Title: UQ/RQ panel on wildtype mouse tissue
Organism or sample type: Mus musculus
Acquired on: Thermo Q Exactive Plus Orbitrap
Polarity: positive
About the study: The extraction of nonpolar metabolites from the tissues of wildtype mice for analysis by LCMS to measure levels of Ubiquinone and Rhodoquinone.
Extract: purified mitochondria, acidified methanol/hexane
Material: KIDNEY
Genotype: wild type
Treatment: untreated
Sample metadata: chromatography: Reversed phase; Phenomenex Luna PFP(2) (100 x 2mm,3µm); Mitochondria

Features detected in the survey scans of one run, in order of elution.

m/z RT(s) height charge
864.446 629 4.0e4 -
763.597 629 1.6e5 -
822.610 629 1.4e5 -
872.711 629 7.5e4 -
881.501 629 4.0e4 -
719.535 629 6.8e4 -
853.553 629 4.5e4 -
860.521 629 8.2e4 -
799.681 629 5.2e4 -
926.527 629 3.8e4 -
943.478 629 4.9e4 -
771.495 630 6.2e4 -
942.487 630 6.0e4 -
863.567 630 4.8e4 -
886.542 630 8.1e4 -
874.470 630 6.6e4 -
820.465 630 4.0e4 -
766.246 630 3.7e4 -
914.571 630 3.6e4 -
926.541 630 4.0e4 -
879.567 630 3.9e4 -
772.529 630 1.5e5 -
890.577 630 6.1e4 -
892.508 631 4.3e4 1
826.550 631 3.8e4 -
797.515 631 9.5e4 -
840.587 631 6.6e4 -
860.513 631 7.7e4 -
890.605 631 5.8e4 -
943.492 631 4.4e4 -
822.624 631 1.2e5 -
890.435 631 3.6e4 -
831.558 632 7.1e4 -
892.497 632 4.7e4 -
799.661 632 4.7e4 -
842.582 632 4.1e4 -
926.548 632 3.7e4 1
934.541 632 5.5e4 -
724.632 632 5.0e4 -
604.535 632 7.0e4 -
934.530 632 5.0e4 -
949.506 632 4.4e4 -
912.556 632 1.1e5 -
880.608 632 7.2e4 -
926.535 632 3.8e4 -
797.530 632 9.2e4 1
822.455 633 4.0e4 -
822.610 633 1.3e5 -
799.677 633 6.1e4 -
820.464 633 3.7e4 -
655.564 633 3.7e4 -
862.618 633 4.2e4 -
854.579 633 5.6e4 -
879.565 633 4.3e4 -
826.552 633 3.9e4 -
848.601 633 3.7e4 -
831.701 633 5.7e4 1
840.437 633 3.6e4 -
745.572 633 1.2e5 -
799.659 634 5.1e4 -
773.518 634 9.9e4 -
892.500 634 4.7e4 -
868.452 634 3.9e4 -
822.625 634 1.2e5 1
771.497 634 5.0e4 -
880.605 634 8.6e4 -
937.449 634 3.6e4 -
772.529 635 1.6e5 -
914.569 635 4.2e4 -
874.723 635 8.2e4 -
934.545 635 5.8e4 -
926.546 635 4.0e4 -
854.549 635 4.8e4 -
942.486 635 5.5e4 -
846.543 635 3.6e4 -
797.530 635 9.4e4 1
824.441 635 5.6e4 -
799.681 635 4.8e4 -
730.567 635 4.0e4 -
792.822 635 3.7e4 -
874.475 636 5.9e4 -
861.534 636 6.8e4 -
942.476 636 5.6e4 -
841.575 636 3.7e4 -
831.700 636 6.4e4 1
771.494 636 5.4e4 -
842.587 636 4.1e4 -
770.501 636 9.9e4 -
861.549 637 6.7e4 -
797.512 637 8.2e4 -
745.571 637 1.1e5 -
722.490 637 6.5e4 -
879.590 637 5.0e4 -
890.580 637 5.9e4 -
886.725 637 4.2e4 -
862.614 637 4.0e4 -
797.523 638 9.8e4 -
799.680 638 5.8e4 -
772.529 638 1.5e5 -
881.501 638 3.6e4 -
